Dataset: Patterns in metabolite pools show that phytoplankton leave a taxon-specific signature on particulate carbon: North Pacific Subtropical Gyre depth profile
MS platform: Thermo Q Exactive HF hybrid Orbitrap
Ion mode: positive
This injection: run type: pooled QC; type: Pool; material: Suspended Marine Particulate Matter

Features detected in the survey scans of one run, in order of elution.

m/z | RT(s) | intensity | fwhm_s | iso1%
437.905 | 36 | 4.7e5 | 2 | -
222.970 | 36 | 4.6e5 | 2 | -
424.879 | 36 | 4.5e5 | 2 | -
231.993 | 36 | 4.5e5 | 3 | -
160.499 | 36 | 4.5e5 | 2 | -
452.875 | 36 | 4.5e5 | 2 | 106
493.187 | 36 | 4.4e5 | 1 | -
263.934 | 36 | 4.3e5 | 1 | -
121.992 | 36 | 4.3e5 | 2 | -
284.004 | 36 | 4.2e5 | 2 | -
528.354 | 36 | 4.1e5 | 2 | -
243.501 | 36 | 4.0e5 | 3 | -
167.489 | 36 | 3.9e5 | 2 | -
283.456 | 36 | 3.7e5 | 2 | -
209.447 | 36 | 3.7e5 | 1 | -
452.893 | 36 | 3.7e5 | 2 | -
458.533 | 36 | 3.6e5 | 2 | -
327.977 | 36 | 3.3e5 | 2 | -
298.934 | 37 | 5.8e5 | 1 | -
417.889 | 37 | 5.6e5 | 2 | -
105.493 | 37 | 5.6e5 | 2 | -
176.027 | 37 | 5.5e5 | 3 | -
292.417 | 37 | 5.4e5 | 1 | -
314.946 | 37 | 5.3e5 | 2 | -
294.433 | 37 | 5.0e5 | 2 | -
424.898 | 37 | 5.0e5 | 2 | -
164.492 | 37 | 5.0e5 | 2 | -
371.427 | 37 | 4.9e5 | 2 | -
102.971 | 37 | 4.9e5 | 2 | -
234.464 | 37 | 4.9e5 | 2 | -
324.932 | 37 | 4.8e5 | 2 | -
298.951 | 37 | 4.8e5 | 2 | -
445.393 | 37 | 4.7e5 | 2 | -
438.403 | 37 | 4.6e5 | 2 | -
251.471 | 37 | 4.6e5 | 1 | -
322.935 | 37 | 4.5e5 | 2 | -
149.478 | 37 | 4.4e5 | 1 | -
368.399 | 37 | 4.4e5 | 2 | -
499.352 | 37 | 4.3e5 | 2 | -
265.487 | 37 | 4.1e5 | 2 | -
301.423 | 37 | 4.1e5 | 1 | -
184.531 | 37 | 4.1e5 | 3 | -
213.969 | 37 | 3.9e5 | 2 | -
246.491 | 37 | 3.8e5 | 3 | -
102.533 | 37 | 3.7e5 | 2 | -
304.468 | 37 | 3.7e5 | 3 | -
367.924 | 37 | 3.5e5 | 3 | -
120.976 | 37 | 3.4e5 | 1 | -
212.478 | 37 | 3.3e5 | 2 | -
178.997 | 37 | 3.2e5 | 2 | -
99.532 | 37 | 3.0e5 | 2 | -
258.497 | 37 | 2.9e5 | 3 | -
140.503 | 37 | 5.8e5 | 3 | -
307.432 | 37 | 5.7e5 | 2 | -
197.507 | 37 | 4.6e5 | 2 | -
502.872 | 37 | 3.6e5 | 2 | -
183.018 | 37 | 3.6e5 | 3 | -
510.860 | 38 | 5.7e5 | 2 | -
172.525 | 38 | 3.7e5 | 3 | -
384.918 | 38 | 3.6e5 | 2 | -
488.843 | 38 | 2.2e5 | 1 | -
161.016 | 38 | 1.7e5 | 1 | -
231.956 | 38 | 4.9e5 | 1 | -
222.920 | 38 | 4.9e5 | 1 | -
180.013 | 38 | 4.6e5 | 2 | -
251.940 | 38 | 2.8e5 | 1 | -
490.653 | 43 | 5.9e5 | 1 | -
234.827 | 43 | 5.5e5 | 1 | -
350.744 | 43 | 5.4e5 | 1 | -
294.782 | 43 | 5.4e5 | 1 | -
352.741 | 43 | 5.2e5 | 1 | -
434.691 | 43 | 4.8e5 | 1 | -
376.733 | 43 | 4.8e5 | 1 | -
488.656 | 43 | 4.5e5 | 1 | -
318.774 | 43 | 4.5e5 | 1 | -
428.700 | 43 | 4.4e5 | 1 | -
290.788 | 43 | 4.0e5 | 1 | -
232.829 | 43 | 3.4e5 | 1 | -
275.853 | 43 | 3.4e5 | 1 | -
236.824 | 43 | 2.5e5 | 1 | -
440.786 | 43 | 5.5e5 | 2 | -
186.897 | 43 | 4.9e5 | 1 | -
200.877 | 43 | 4.8e5 | 2 | -
488.716 | 43 | 4.7e5 | 1 | -
246.852 | 43 | 4.5e5 | 1 | -
386.761 | 43 | 3.8e5 | 1 | -
271.919 | 43 | 3.7e5 | 5 | -
246.955 | 43 | 3.7e5 | 1 | -
290.848 | 43 | 3.4e5 | 1 | -
282.824 | 43 | 3.3e5 | 1 | -
98.919 | 43 | 3.3e5 | 2 | -
328.803 | 43 | 3.3e5 | 1 | -
386.779 | 43 | 3.2e5 | 1 | -
126.896 | 43 | 3.1e5 | 1 | -
169.965 | 43 | 2.8e5 | 3 | -
348.807 | 43 | 2.6e5 | 1 | -
202.874 | 43 | 2.5e5 | 5 | -
318.792 | 43 | 2.5e5 | 1 | -
124.898 | 43 | 2.3e5 | 1 | -
225.926 | 43 | 2.3e5 | 1 | -
142.901 | 43 | 2.3e5 | 1 | -
222.868 | 44 | 5.9e5 | 2 | -
508.774 | 44 | 5.9e5 | 2 | -
520.740 | 44 | 5.8e5 | 1 | -
324.869 | 44 | 5.1e5 | 2 | -
530.768 | 44 | 5.1e5 | 1 | -
450.815 | 44 | 5.0e5 | 2 | -
298.880 | 44 | 4.8e5 | 3 | -
183.945 | 44 | 4.7e5 | 4 | -
654.718 | 44 | 4.4e5 | 1 | -
566.732 | 44 | 4.0e5 | 2 | -
394.811 | 44 | 4.0e5 | 2 | -
396.808 | 44 | 3.9e5 | 2 | -
588.727 | 44 | 3.9e5 | 2 | -
270.862 | 44 | 3.8e5 | 3 | -
196.926 | 44 | 3.7e5 | 2 | -
224.865 | 44 | 3.5e5 | 2 | -
273.916 | 44 | 3.4e5 | 5 | -
358.836 | 44 | 3.2e5 | 2 | -
358.843 | 44 | 3.1e5 | 1 | -
173.079 | 44 | 3.0e5 | 3 | -
129.023 | 44 | 2.9e5 | 5 | -
426.823 | 44 | 2.8e5 | 2 | -
356.839 | 44 | 2.7e5 | 2 | -
424.826 | 44 | 2.4e5 | 2 | -
494.810 | 44 | 2.2e5 | 2 | -
287.897 | 44 | 2.0e5 | 5 | -
252.046 | 44 | 1.8e5 | 2 | -
664.746 | 44 | 5.5e5 | 1 | -
472.810 | 44 | 5.5e5 | 1 | -
165.064 | 44 | 5.2e5 | 2 | -
652.781 | 44 | 5.2e5 | 2 | -
642.752 | 44 | 5.0e5 | 2 | -
594.762 | 44 | 5.0e5 | 2 | -
572.767 | 44 | 5.0e5 | 2 | -
406.837 | 44 | 4.9e5 | 2 | -
662.750 | 44 | 4.9e5 | 1 | -
366.868 | 44 | 4.7e5 | 2 | -
392.856 | 44 | 4.6e5 | 2 | -
632.723 | 44 | 4.4e5 | 2 | -
297.926 | 44 | 4.4e5 | 3 | -
234.894 | 44 | 4.4e5 | 2 | -
732.734 | 44 | 4.2e5 | 1 | -
434.855 | 44 | 4.2e5 | 2 | -
650.784 | 44 | 4.0e5 | 1 | -
640.755 | 44 | 3.9e5 | 1 | -
518.803 | 44 | 3.8e5 | 2 | -
300.877 | 44 | 3.7e5 | 3 | -
368.865 | 44 | 3.6e5 | 2 | -
346.863 | 44 | 3.5e5 | 2 | -
710.740 | 44 | 3.5e5 | 2 | -
177.996 | 44 | 3.4e5 | 2 | -
368.872 | 44 | 3.4e5 | 1 | -
540.797 | 44 | 3.4e5 | 1 | -
576.761 | 44 | 3.3e5 | 2 | -
414.851 | 44 | 3.2e5 | 1 | -
460.844 | 44 | 3.2e5 | 1 | -
464.795 | 44 | 3.1e5 | 2 | -
530.785 | 44 | 3.0e5 | 2 | -
532.783 | 44 | 2.9e5 | 1 | -
730.737 | 44 | 2.9e5 | 1 | -
384.842 | 44 | 2.9e5 | 2 | -
700.710 | 44 | 2.9e5 | 2 | -
768.698 | 44 | 2.8e5 | 2 | -
492.814 | 44 | 2.7e5 | 1 | -
212.903 | 44 | 2.6e5 | 2 | -
644.749 | 44 | 2.3e5 | 1 | -
440.804 | 44 | 2.1e5 | 2 | -
586.790 | 44 | 2.1e5 | 1 | -
215.137 | 44 | 1.9e5 | 2 | -
392.874 | 44 | 5.7e5 | 2 | -
468.876 | 44 | 5.4e5 | 2 | -
201.056 | 44 | 5.4e5 | 2 | -
498.902 | 44 | 5.3e5 | 1 | -
594.822 | 44 | 5.2e5 | 2 | -
472.827 | 44 | 5.0e5 | 2 | -
365.106 | 44 | 4.9e5 | 3 | -
386.925 | 44 | 4.8e5 | 2 | -
177.135 | 44 | 4.8e5 | 2 | -
490.870 | 44 | 4.7e5 | 2 | -
338.850 | 44 | 4.4e5 | 2 | -
277.090 | 44 | 4.1e5 | 3 | -
139.037 | 44 | 4.0e5 | 2 | -
378.894 | 44 | 3.8e5 | 2 | -
444.884 | 44 | 3.7e5 | 2 | -
198.110 | 44 | 3.7e5 | 2 | -
208.040 | 44 | 3.6e5 | 5 | -
402.903 | 44 | 3.6e5 | 2 | -
283.945 | 44 | 3.3e5 | 3 | -
450.833 | 44 | 3.3e5 | 2 | -
424.897 | 44 | 3.1e5 | 1 | -
382.845 | 44 | 3.1e5 | 3 | -
720.768 | 44 | 3.1e5 | 1 | -
436.852 | 44 | 3.0e5 | 2 | -
540.814 | 44 | 3.0e5 | 1 | -
193.131 | 44 | 3.0e5 | 3 | -
290.867 | 44 | 2.9e5 | 3 | -
778.726 | 44 | 2.8e5 | 1 | -
268.961 | 44 | 2.8e5 | 2 | -
462.798 | 44 | 2.6e5 | 2 | -
326.884 | 44 | 2.6e5 | 2 | -
502.843 | 44 | 2.6e5 | 1 | -
518.820 | 44 | 2.5e5 | 1 | -
504.839 | 44 | 2.3e5 | 1 | -
170.958 | 44 | 2.3e5 | 2 | -
442.801 | 44 | 2.2e5 | 2 | -
193.053 | 44 | 1.9e5 | 4 | -
239.162 | 44 | 1.8e5 | 3 | -
257.977 | 45 | 5.0e5 | 2 | -
190.108 | 45 | 2.9e5 | 5 | -
232.908 | 45 | 2.8e5 | 3 | -
169.030 | 45 | 2.2e5 | 2 | -
452.830 | 45 | 2.2e5 | 2 | -
223.989 | 45 | 2.1e5 | 3 | -
125.045 | 45 | 1.7e5 | 9 | -
239.967 | 45 | 5.9e5 | 2 | -
165.068 | 45 | 5.7e5 | 9 | -
175.119 | 45 | 4.8e5 | 3 | -
168.100 | 45 | 4.7e5 | 1 | -
270.965 | 45 | 4.7e5 | 6 | -
188.062 | 45 | 3.5e5 | 9 | -
255.944 | 45 | 3.0e5 | 2 | -
94.547 | 45 | 2.8e5 | 8 | -
346.889 | 45 | 2.3e5 | 3 | -
191.074 | 45 | 2.2e5 | 2 | -
299.923 | 45 | 2.2e5 | 2 | -
176.554 | 45 | 1.8e5 | 10 | -
267.095 | 45 | 1.8e5 | 2 | -
171.006 | 45 | 1.6e5 | 5 | -
121.032 | 45 | 1.6e5 | 2 | -
142.052 | 45 | 5.2e5 | 10 | -
149.063 | 45 | 4.7e5 | 2 | -
122.548 | 45 | 4.4e5 | 5 | -
102.536 | 45 | 4.1e5 | 5 | -
283.163 | 45 | 3.8e5 | 2 | -
116.002 | 45 | 3.8e5 | 6 | -
134.081 | 45 | 3.6e5 | 2 | -
102.971 | 45 | 3.3e5 | 6 | -
314.858 | 45 | 3.0e5 | 3 | -
145.061 | 45 | 2.6e5 | 3 | -
316.855 | 45 | 2.1e5 | 3 | -
211.080 | 45 | 1.9e5 | 3 | -
278.027 | 45 | 1.4e5 | 7 | -
268.079 | 45 | 5.8e5 | 2 | -
209.042 | 45 | 4.3e5 | 3 | -
246.098 | 45 | 4.1e5 | 1 | -
209.084 | 45 | 3.9e5 | 2 | -
187.108 | 45 | 3.3e5 | 2 | -
182.058 | 45 | 3.3e5 | 3 | -
247.949 | 45 | 3.0e5 | 5 | -
278.901 | 45 | 2.9e5 | 4 | -
130.602 | 45 | 2.1e5 | 2 | -
289.894 | 45 | 1.3e5 | 3 | -
273.095 | 46 | 5.6e5 | 3 | -
94.546 | 46 | 5.1e5 | 9 | -
206.139 | 46 | 4.3e5 | 3 | -
133.098 | 46 | 3.3e5 | 5 | -
130.087 | 46 | 3.1e5 | 3 | -
162.076 | 46 | 2.6e5 | 2 | -
144.982 | 46 | 2.5e5 | 2 | -
148.061 | 46 | 2.1e5 | 3 | -
116.108 | 46 | 1.8e5 | 2 | -
207.069 | 46 | 1.8e5 | 1 | -
170.118 | 46 | 5.3e5 | 2 | -
130.050 | 46 | 5.1e5 | 2 | -
128.119 | 46 | 4.7e5 | 7 | -
170.069 | 46 | 3.1e5 | 3 | -
142.035 | 46 | 2.8e5 | 3 | -
148.097 | 46 | 2.7e5 | 3 | -
147.113 | 46 | 2.7e5 | 3 | -
158.081 | 46 | 2.6e5 | 3 | -
120.102 | 46 | 2.3e5 | 3 | -
130.134 | 46 | 2.1e5 | 3 | -
145.097 | 46 | 2.1e5 | 4 | -
120.066 | 46 | 2.1e5 | 4 | -
143.118 | 46 | 2.1e5 | 2 | -
428.761 | 46 | 2.1e5 | 3 | -
229.938 | 46 | 1.7e5 | 4 | -
126.990 | 46 | 1.4e5 | 8 | -
180.575 | 46 | 1.4e5 | 5 | -
158.129 | 46 | 1.3e5 | 4 | -
104.031 | 46 | 1.3e5 | 5 | -
318.792 | 46 | 1.3e5 | 2 | -
142.134 | 46 | 1.2e5 | 3 | -
149.092 | 46 | 1.0e5 | 4 | -
350.805 | 46 | 9.6e4 | 1 | -
289.140 | 46 | 4.2e5 | 3 | -
113.108 | 46 | 4.2e5 | 3 | -
213.124 | 46 | 3.6e5 | 2 | -
218.139 | 46 | 3.3e5 | 2 | -
182.068 | 46 | 2.9e5 | 5 | -
280.838 | 46 | 2.7e5 | 8 | -
131.118 | 46 | 2.6e5 | 3 | -
233.968 | 46 | 2.6e5 | 6 | -
304.811 | 46 | 2.5e5 | 3 | -
290.849 | 46 | 2.4e5 | 3 | -
272.962 | 46 | 2.3e5 | 5 | -
362.770 | 46 | 2.2e5 | 3 | -
358.776 | 46 | 1.9e5 | 2 | -
288.851 | 46 | 1.9e5 | 3 | -
380.770 | 46 | 1.7e5 | 3 | -
246.853 | 46 | 1.6e5 | 3 | -
114.040 | 46 | 1.6e5 | 3 | -
420.729 | 46 | 1.5e5 | 2 | -
426.763 | 46 | 1.5e5 | 2 | -
223.064 | 46 | 1.5e5 | 3 | -
200.859 | 46 | 1.5e5 | 6 | -
430.758 | 46 | 1.4e5 | 2 | -
224.877 | 46 | 1.3e5 | 8 | -
306.826 | 46 | 1.3e5 | 3 | -
346.810 | 46 | 1.0e5 | 1 | -
148.043 | 47 | 4.0e5 | 3 | -
314.780 | 47 | 3.9e5 | 3 | -
260.936 | 47 | 3.5e5 | 6 | -
231.971 | 47 | 3.4e5 | 11 | -
292.785 | 47 | 3.4e5 | 7 | -
360.773 | 47 | 3.4e5 | 3 | -
300.817 | 47 | 3.2e5 | 3 | -
166.054 | 47 | 2.9e5 | 3 | -
350.744 | 47 | 2.8e5 | 7 | -
294.783 | 47 | 2.7e5 | 7 | -
316.777 | 47 | 2.7e5 | 7 | -
312.783 | 47 | 2.7e5 | 6 | -
262.933 | 47 | 2.6e5 | 7 | -
372.739 | 47 | 2.5e5 | 3 | -
352.741 | 47 | 2.4e5 | 7 | -
246.145 | 47 | 2.3e5 | 3 | -
268.872 | 47 | 2.2e5 | 7 | -
418.732 | 47 | 2.0e5 | 2 | -
290.788 | 47 | 2.0e5 | 7 | -
248.953 | 47 | 1.9e5 | 7 | -
282.835 | 47 | 1.6e5 | 7 | -
191.054 | 47 | 1.6e5 | 3 | -
440.726 | 47 | 1.6e5 | 2 | -
348.807 | 47 | 1.5e5 | 2 | -
205.119 | 47 | 1.5e5 | 1 | -
308.763 | 47 | 1.5e5 | 6 | -
370.742 | 47 | 1.5e5 | 5 | -
486.719 | 47 | 1.4e5 | 2 | -
338.797 | 47 | 1.3e5 | 7 | -
200.963 | 47 | 1.3e5 | 7 | -
304.829 | 47 | 1.3e5 | 3 | -
250.804 | 47 | 1.2e5 | 7 | -
394.819 | 47 | 1.1e5 | 1 | -
175.913 | 47 | 9.1e4 | 6 | -
100.076 | 47 | 5.4e5 | 4 | -
129.103 | 47 | 4.4e5 | 4 | -
152.141 | 47 | 3.8e5 | 2 | -
219.134 | 47 | 2.8e5 | 2 | -
183.034 | 47 | 2.5e5 | 7 | -
145.035 | 47 | 2.2e5 | 4 | -
374.736 | 47 | 1.9e5 | 7 | -
217.895 | 47 | 1.7e5 | 6 | -
336.860 | 47 | 1.6e5 | 9 | -
156.113 | 47 | 1.5e5 | 4 | -
144.005 | 47 | 1.2e5 | 5 | -
432.695 | 47 | 1.2e5 | 6 | -
221.942 | 47 | 1.1e5 | 15 | -
354.738 | 47 | 1.1e5 | 6 | -
187.058 | 47 | 5.6e5 | 2 | -
232.830 | 47 | 1.7e5 | 7 | -
101.108 | 47 | 1.6e5 | 3 | -
173.127 | 47 | 1.4e5 | 2 | -
410.700 | 47 | 1.3e5 | 6 | -
150.059 | 47 | 1.2e5 | 2 | -
177.058 | 47 | 1.2e5 | 2 | -
198.011 | 47 | 1.0e5 | 2 | -
231.875 | 47 | 9.0e4 | 5 | -
186.061 | 48 | 3.3e5 | 4 | -
114.067 | 48 | 2.4e5 | 6 | -
303.156 | 48 | 2.1e5 | 3 | -
379.148 | 48 | 1.5e5 | 2 | -
116.082 | 48 | 1.3e5 | 7 | -
178.030 | 48 | 1.1e5 | 2 | -
194.650 | 48 | 1.1e5 | 2 | -
126.006 | 48 | 9.2e4 | 1 | -
113.071 | 48 | 5.0e5 | 5 | -
260.197 | 48 | 3.1e5 | 2 | -
156.984 | 48 | 2.9e5 | 3 | -
176.033 | 48 | 2.3e5 | 3 | -
233.150 | 48 | 2.2e5 | 2 | -
176.066 | 48 | 2.2e5 | 2 | -
119.988 | 48 | 2.0e5 | 8 | -
255.098 | 48 | 1.4e5 | 1 | -
163.045 | 48 | 1.2e5 | 4 | -
111.013 | 48 | 7.8e4 | 20 | -
110.072 | 48 | 7.0e4 | 5 | -
298.097 | 48 | 4.7e5 | 2 | -
399.145 | 48 | 4.3e5 | 2 | -
122.072 | 48 | 4.1e5 | 2 | -
208.653 | 48 | 2.9e5 | 3 | -
142.008 | 48 | 2.8e5 | 7 | -
146.093 | 48 | 2.1e5 | 3 | -
123.055 | 48 | 2.0e5 | 4 | -
214.026 | 48 | 1.6e5 | 2 | -
144.113 | 48 | 1.5e5 | 7 | -
260.161 | 48 | 1.5e5 | 4 | -
99.980 | 48 | 1.4e5 | 7 | -
128.082 | 48 | 1.4e5 | 4 | -
100.113 | 48 | 1.3e5 | 3 | -
